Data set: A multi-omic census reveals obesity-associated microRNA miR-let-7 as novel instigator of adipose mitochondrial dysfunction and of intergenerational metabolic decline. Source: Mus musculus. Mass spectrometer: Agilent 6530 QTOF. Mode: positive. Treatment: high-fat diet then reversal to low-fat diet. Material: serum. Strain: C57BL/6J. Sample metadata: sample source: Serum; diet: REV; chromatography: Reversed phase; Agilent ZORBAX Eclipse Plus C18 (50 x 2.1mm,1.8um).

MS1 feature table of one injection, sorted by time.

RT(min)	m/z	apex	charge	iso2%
3.08	149.981	6.8e2	-	-
3.08	139.964	1.4e3	-	-
3.08	103.040	1.0e3	-	-
3.09	163.060	6.9e2	-	-
3.09	140.961	1.0e3	-	-
3.11	183.985	1.2e3	-	-
3.11	88.510	8.7e2	-	-
3.14	180.989	9.6e2	-	-
3.14	184.983	8.7e2	-	-
3.14	323.071	1.3e3	-	-
3.14	146.070	1.1e3	-	-
3.16	116.976	1.4e3	-	-
3.16	257.967	9.0e2	-	-
3.16	419.315	8.4e2	-	-
3.17	173.080	9.0e2	-	-
3.18	177.101	9.1e2	-	-
3.19	143.994	7.5e2	-	-
3.20	943.991	2.2e3	1	-
3.20	172.957	1.4e3	-	-
3.20	159.970	8.6e2	-	-
3.20	108.961	7.8e2	-	-
3.20	167.012	1.4e3	-	-
3.20	151.035	1.2e3	-	-
3.21	146.074	1.1e3	-	-
3.21	245.148	9.5e2	-	-
3.21	130.008	3.1e3	-	-
3.21	176.127	1.5e3	-	-
3.21	234.030	7.9e2	-	-
3.22	234.027	1.0e3	-	-
3.22	160.075	9.3e2	-	-
3.22	340.161	6.8e2	-	-
3.22	110.010	1.5e3	-	-
3.22	207.985	1.2e3	-	-
3.22	159.003	1.1e3	-	-
3.22	959.965	1.0e3	-	-
3.22	203.053	1.0e3	-	-
3.23	96.962	9.2e2	-	-
3.23	195.997	8.5e2	-	-
3.23	130.965	8.1e2	-	-
3.24	183.985	9.1e2	-	-
3.24	116.068	8.0e2	-	-
3.24	257.971	7.3e2	-	-
3.24	82.024	6.9e2	-	-
3.26	203.049	9.4e2	-	-
3.26	174.952	7.2e2	-	-
3.26	340.156	7.0e2	-	-
3.26	86.096	6.9e2	-	-
3.27	142.961	1.2e3	-	-
3.28	103.039	1.2e3	-	-
3.28	944.990	6.8e2	-	-
3.28	136.050	2.4e3	-	-
3.28	180.989	9.1e2	-	-
3.28	186.076	8.0e2	-	-
3.28	174.955	7.0e2	-	-
3.29	655.169	3.4e3	1	23
3.29	328.089	1.1e3	-	-
3.30	419.312	7.7e2	-	-
3.30	113.963	7.6e2	-	-
3.30	140.962	7.6e2	-	-
3.30	177.102	7.5e2	-	-
3.30	149.986	7.2e2	-	-
3.30	195.994	1.1e3	-	-
3.30	146.073	1.1e3	-	-
3.31	84.960	1.3e3	-	-
3.31	144.064	2.7e3	-	-
3.31	152.023	9.7e2	-	-
3.31	128.069	8.9e2	-	-
3.31	166.045	8.6e2	-	-
3.31	127.037	8.3e2	-	-
3.33	138.964	9.1e2	-	-
3.33	419.319	7.1e2	-	-
3.34	213.085	7.3e2	-	-
3.35	223.991	1.4e3	-	-
3.35	195.991	1.2e3	-	-
3.35	90.008	1.2e3	-	-
3.35	184.985	1.1e3	-	-
3.35	197.995	8.2e2	-	-
3.36	245.151	1.2e3	-	-
3.36	257.967	7.7e2	-	-
3.36	127.039	7.1e2	-	-
3.36	139.047	6.9e2	-	-
3.36	320.096	4.2e3	1	-
3.36	81.521	3.4e3	-	-
3.36	371.191	1.9e3	-	-
3.36	60.046	1.2e3	-	-
3.36	186.075	8.1e2	-	-
3.37	192.066	2.1e3	-	-
3.37	223.995	1.2e3	-	-
3.37	298.116	1.1e3	-	-
3.37	433.158	7.7e2	-	-
3.37	437.171	7.0e2	-	-
3.37	100.154	7.8e2	-	-
3.37	123.056	6.9e2	-	-
3.37	433.151	6.9e2	-	-
3.38	183.986	9.1e2	-	-
3.38	142.053	8.3e2	-	-
3.38	156.043	2.1e3	-	-
3.38	159.967	1.1e3	-	-
3.38	263.076	1.0e3	-	-
3.40	130.967	1.0e3	-	-
3.40	149.986	8.6e2	-	-
3.40	224.127	1.8e3	-	-
3.40	151.035	1.1e3	-	-
3.40	142.961	1.1e3	-	-
3.40	203.052	8.6e2	-	-
3.41	179.990	3.5e3	-	-
3.41	136.050	2.5e3	-	-
3.41	173.077	1.0e3	-	-
3.42	367.149	3.4e3	1	-
3.42	109.076	1.1e3	-	-
3.42	159.007	9.6e2	-	-
3.43	146.075	1.1e3	-	-
3.44	195.994	1.1e3	-	-
3.44	130.047	1.0e3	-	-
3.44	61.038	8.0e2	-	-
3.44	144.064	8.4e2	-	-
3.44	175.096	8.0e2	-	-
3.44	143.994	6.8e2	-	-
3.45	156.041	1.7e3	-	-
3.45	167.013	1.3e3	-	-
3.45	223.990	1.3e3	-	-
3.46	194.118	2.4e3	-	-
3.46	100.154	9.5e2	-	-
3.46	217.102	7.8e2	-	-
3.46	127.039	6.9e2	-	-
3.46	140.068	4.2e3	-	-
3.47	180.991	8.7e2	-	-
3.47	392.166	1.2e3	-	-
3.47	110.012	1.2e3	-	-
3.48	142.056	6.8e2	-	-
3.49	140.962	7.7e2	-	-
3.49	266.011	3.9e3	1	-
3.49	210.049	2.5e3	-	-
3.49	204.042	7.6e2	-	-
3.49	266.149	7.4e2	-	-
3.50	550.163	3.3e3	1	-
3.50	385.084	3.0e3	-	-
3.50	534.189	2.4e3	1	-
3.50	250.038	1.5e3	-	-
3.50	407.063	1.4e3	-	-
3.50	594.127	1.3e3	-	-
3.50	542.185	8.1e2	-	-
3.51	520.202	1.4e3	-	-
3.51	79.055	1.2e3	-	-
3.51	685.278	9.6e2	-	-
3.51	549.163	7.2e2	-	-
3.51	172.954	7.1e2	-	-
3.51	573.142	7.0e2	-	-
3.51	369.114	1.4e3	-	-
3.52	263.075	8.7e2	-	-
3.52	190.108	7.0e2	-	-
3.54	172.960	9.3e2	-	-
3.54	250.093	3.6e3	-	-
3.54	184.984	8.1e2	-	-
3.54	130.968	7.4e2	-	-
3.55	321.058	1.1e3	-	-
3.55	137.048	9.2e2	-	-
3.56	305.087	1.4e3	-	-
3.56	195.994	9.7e2	-	-
3.56	159.971	8.7e2	-	-
3.57	924.014	1.8e3	-	-
3.57	159.968	9.3e2	-	-
3.57	419.312	8.9e2	-	-
3.57	487.737	1.8e3	2	-
3.57	310.128	1.7e3	-	-
3.57	350.123	8.4e2	-	-
3.58	417.702	3.1e3	2	-
3.58	284.128	1.4e3	-	-
3.58	154.965	1.1e3	-	-
3.58	866.336	1.0e3	-	-
3.58	856.377	1.0e3	-	-
3.58	170.985	7.7e2	-	-
3.58	379.053	4.0e3	-	-
3.58	433.671	3.8e3	-	-
3.58	373.033	3.1e3	-	-
3.58	418.694	2.3e3	-	-
3.58	425.686	2.1e3	-	-
3.58	241.028	1.7e3	-	-
3.58	197.037	1.6e3	-	-
3.58	128.068	1.6e3	-	-
3.58	117.056	1.4e3	-	-
3.58	436.085	1.0e3	-	-
3.58	850.367	8.2e2	-	-
3.59	243.098	2.7e3	-	-
3.59	265.080	2.7e3	-	-
3.59	71.050	1.7e3	-	-
3.59	419.189	8.8e2	-	-
3.59	99.042	7.9e2	-	-
3.59	432.135	1.5e3	-	-
3.59	99.045	1.1e3	-	-
3.59	393.137	1.1e3	-	-
3.59	238.106	1.0e3	-	-
3.59	81.034	1.0e3	-	-
3.59	190.045	7.8e2	-	-
3.60	370.159	3.0e3	-	-
3.60	257.100	1.4e3	-	-
3.60	378.142	9.9e2	-	-
3.60	311.129	7.4e2	-	-
3.60	237.088	1.9e3	-	-
3.60	84.959	9.7e2	-	-
3.60	159.005	8.9e2	-	-
3.60	131.929	7.9e2	-	-
3.61	136.051	2.3e3	-	-
3.62	318.152	3.7e3	-	-
3.62	355.077	1.5e3	-	-
3.62	333.094	3.9e3	-	-
3.63	116.070	2.8e3	-	-
3.63	176.092	1.8e3	-	-
3.63	194.004	1.2e3	-	-
3.63	68.994	1.0e3	-	-
3.63	276.007	9.8e2	-	-
3.63	924.016	1.6e3	-	-
3.63	223.987	1.2e3	-	-
3.63	140.959	7.3e2	-	-
3.63	214.049	7.0e2	-	-
3.64	139.966	1.1e3	-	-
3.64	106.086	2.9e3	-	-
3.64	122.964	1.7e3	-	-
3.64	253.119	1.0e3	-	-
3.64	186.075	8.6e2	-	-
3.64	199.141	7.3e2	-	-
3.65	419.317	7.6e2	-	-
3.65	276.180	2.1e3	-	-
3.65	173.079	2.0e3	-	-
3.65	110.011	1.1e3	-	-
3.65	102.127	1.1e3	-	-
3.65	160.076	7.6e2	-	-
3.66	268.118	1.5e3	-	-
3.66	154.967	1.1e3	-	-
3.66	179.124	9.2e2	-	-
3.66	192.086	8.3e2	-	-
3.67	291.097	1.9e3	-	-
3.67	230.100	1.8e3	-	-
3.67	247.055	1.3e3	-	-
3.67	200.994	9.3e2	-	-
3.67	151.096	9.0e2	-	-
3.67	262.168	7.4e2	-	-
3.67	219.134	2.8e3	-	-
3.67	81.938	1.5e3	-	-
3.67	180.987	8.4e2	-	-
3.67	208.127	7.8e2	-	-
3.67	193.930	6.9e2	-	-
3.67	149.983	6.8e2	-	-
3.68	318.151	4.1e3	-	-
3.68	407.105	1.8e3	-	-
3.68	207.984	9.9e2	-	-
3.68	156.042	1.4e3	-	-
3.69	221.094	1.7e3	-	-
3.69	167.012	1.5e3	-	-
3.69	223.989	1.2e3	-	-
3.69	84.960	1.0e3	-	-
3.69	139.963	8.1e2	-	-
3.69	209.103	7.3e2	-	-
3.69	90.010	1.0e3	-	-
3.69	159.967	9.2e2	-	-
3.70	257.100	3.2e3	1	-
3.70	393.142	9.8e2	-	-
3.70	123.058	8.2e2	-	-
3.70	258.101	7.2e2	-	-
3.70	139.965	7.2e2	-	-
3.70	90.508	1.3e3	-	-
3.70	142.086	1.2e3	-	-
3.70	346.183	1.2e3	-	-
3.71	272.111	3.8e3	-	-
3.71	160.096	3.7e3	-	-
3.71	208.133	8.6e2	-	-
3.72	392.186	1.2e3	-	-
3.72	128.070	9.0e2	-	-
3.73	100.156	2.2e3	-	-
3.73	436.198	1.2e3	-	-
3.74	167.012	1.3e3	-	-
3.74	230.139	1.1e3	-	-
3.74	195.992	9.4e2	-	-
3.74	113.963	6.9e2	-	-
3.74	359.194	1.3e3	-	-
3.74	260.161	9.5e2	-	-
3.74	108.962	7.5e2	-	-
3.75	280.138	3.6e3	-	-
3.75	136.050	1.9e3	-	-
3.75	145.049	1.7e3	-	-
3.75	154.967	1.2e3	-	-
3.75	130.047	1.2e3	-	-
3.75	181.986	8.0e2	-	-
3.76	216.087	3.5e3	-	-
3.76	178.053	3.0e3	-	-
3.76	279.074	2.5e3	-	-
3.76	218.228	1.7e3	-	-
3.76	130.965	8.1e2	-	-
3.77	117.040	2.4e3	-	-
3.77	125.025	1.9e3	-	-
3.77	274.128	1.5e3	-	-
3.77	151.095	1.3e3	-	-
3.77	249.044	1.2e3	-	-
3.77	45.035	9.9e2	-	-
3.77	238.068	9.0e2	-	-
3.78	177.113	2.6e3	-	-
3.78	196.240	1.5e3	-	-
3.78	333.177	1.2e3	-	-
3.78	159.970	7.7e2	-	-
3.78	86.097	7.2e2	-	-
3.78	107.070	8.7e2	-	-
3.78	184.985	8.0e2	-	-
3.78	142.054	6.9e2	-	-
3.79	203.139	2.6e3	-	-
3.79	240.177	1.3e3	-	-
3.79	713.219	4.0e3	-	-
3.79	447.182	2.3e3	-	-
3.79	263.074	1.0e3	-	-
3.79	61.038	7.4e2	-	-
3.79	258.074	7.2e2	-	-
3.80	163.096	3.3e3	-	-
3.80	189.123	1.6e3	-	-
3.80	103.038	1.4e3	-	-
3.80	293.055	1.3e3	-	-
3.80	87.044	8.8e2	-	-
3.80	601.299	3.6e3	2	-
3.80	417.058	2.5e3	-	-
3.80	602.299	1.2e3	-	-
3.81	401.094	3.8e3	-	-
3.81	451.131	2.6e3	-	-
3.81	269.038	1.9e3	-	-
3.81	116.068	1.1e3	-	-
3.81	229.153	8.6e2	-	-
3.81	176.127	8.1e2	-	-
3.81	365.158	4.1e3	3	-
3.81	532.256	3.0e3	-	-
3.81	245.065	1.0e3	-	-
3.81	187.094	8.7e2	-	-
3.81	812.415	7.3e2	-	-
3.81	139.964	6.8e2	-	-
3.82	547.236	4.1e3	2	-
3.82	340.197	3.7e3	1	-
3.82	362.178	3.0e3	-	-
3.82	539.249	2.7e3	2	-
3.82	355.174	2.0e3	-	-
3.82	359.834	1.7e3	-	-
3.82	542.257	1.2e3	-	-
3.82	195.995	1.2e3	-	-
3.82	558.223	9.3e2	-	-
3.83	356.226	3.4e3	-	-
3.83	228.129	6.9e2	-	-
3.83	173.081	1.3e3	-	-
3.83	429.149	8.3e2	-	-
3.83	185.040	7.6e2	-	-
3.84	377.122	4.2e3	1	-
3.84	333.116	1.4e3	-	-
3.84	399.105	1.4e3	-	-
3.84	272.170	1.3e3	-	-
3.84	355.096	1.5e3	-	-
3.84	219.121	1.3e3	-	-
3.84	207.115	1.2e3	-	-
3.84	480.217	1.1e3	-	-
3.84	111.045	8.5e2	-	-
3.85	279.134	3.4e3	1	-
3.85	261.142	9.0e2	-	-
3.85	419.316	7.4e2	-	-
3.85	405.198	2.5e3	-	-
3.85	229.105	2.3e3	-	-
3.85	261.138	1.1e3	-	-
3.86	90.008	1.2e3	-	-
3.86	194.119	1.1e3	-	-
3.86	124.084	7.0e2	-	-
3.86	182.081	6.9e2	-	-
3.86	140.068	3.6e3	-	-
3.86	247.118	1.3e3	-	-
3.87	106.086	2.2e3	-	-
3.87	233.077	1.2e3	-	-
3.87	368.096	1.0e3	-	-
3.88	433.250	1.8e3	-	-
3.88	456.751	1.7e3	2	-
3.88	433.745	1.1e3	-	-
3.88	115.084	7.2e2	-	-
3.88	159.967	8.1e2	-	-
3.88	200.996	7.4e2	-	-
3.89	254.136	4.2e3	1	-
3.89	173.080	2.6e3	-	-
3.89	151.033	9.8e2	-	-
3.89	88.509	8.6e2	-	-
3.89	207.985	7.7e2	-	-
3.90	85.028	1.2e3	-	-
3.90	110.011	1.1e3	-	-
3.90	394.725	6.9e2	-	-
3.90	157.083	1.9e3	-	-
3.90	183.986	8.9e2	-	-
3.90	140.961	7.2e2	-	-
3.90	181.985	7.1e2	-	-
3.91	495.158	2.8e3	1	-
3.91	167.013	1.5e3	-	-
3.91	172.956	1.3e3	-	-
3.91	159.001	9.6e2	-	-
3.91	139.965	7.2e2	-	-
3.91	199.024	7.1e2	-	-
3.92	199.143	2.6e3	-	-
3.92	149.987	9.7e2	-	-
3.92	277.122	9.3e2	-	-
3.92	115.084	8.1e2	-	-
3.92	1041.430	9.1e2	-	-
3.92	180.991	8.6e2	-	-
3.92	467.104	8.1e2	-	-
3.93	445.121	3.6e3	1	-
